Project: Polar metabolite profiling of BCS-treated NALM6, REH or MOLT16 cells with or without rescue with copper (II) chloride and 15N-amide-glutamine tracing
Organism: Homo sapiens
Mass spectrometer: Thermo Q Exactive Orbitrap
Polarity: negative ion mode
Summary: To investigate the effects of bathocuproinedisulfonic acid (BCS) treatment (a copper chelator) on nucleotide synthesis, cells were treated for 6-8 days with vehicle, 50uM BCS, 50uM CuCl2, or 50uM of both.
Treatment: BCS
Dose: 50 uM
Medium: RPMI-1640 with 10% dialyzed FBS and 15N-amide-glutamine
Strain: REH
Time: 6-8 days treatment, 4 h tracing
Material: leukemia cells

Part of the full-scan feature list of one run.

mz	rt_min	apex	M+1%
423.235	1.82	1.4e5	-
256.237	1.83	2.0e6	-
80.965	1.83	7.8e5	-
869.578	1.83	5.3e5	-
152.987	1.83	3.3e5	-
122.993	1.83	2.9e5	-
778.563	1.83	2.5e5	-
892.572	1.83	2.4e5	71
456.964	1.83	2.1e5	-
154.998	1.83	2.0e5	-
392.029	1.83	1.7e5	-
799.254	1.83	1.5e5	-
388.062	1.83	1.4e5	-
347.035	1.85	2.0e6	-
275.980	1.85	1.0e6	-
806.593	1.85	5.7e5	68
793.543	1.85	5.4e5	-
420.034	1.85	4.9e5	-
819.560	1.85	4.6e5	-
866.556	1.85	3.3e5	49
365.990	1.85	3.1e5	-
290.991	1.85	3.1e5	-
334.002	1.85	2.8e5	-
257.990	1.85	2.6e5	-
277.181	1.85	2.5e5	-
851.000	1.85	2.3e5	-
897.607	1.85	2.1e5	-
855.597	1.85	2.1e5	-
874.618	1.85	1.9e5	-
182.029	1.85	1.6e5	-
277.991	1.85	1.5e5	-
826.562	1.85	1.5e5	-
229.987	1.85	1.5e5	-
266.033	1.85	1.5e5	-
878.973	1.85	1.4e5	-
391.025	1.87	6.7e5	-
224.003	1.87	5.4e5	-
279.161	1.87	2.7e5	-
366.982	1.87	2.6e5	-
309.171	1.88	2.0e6	20
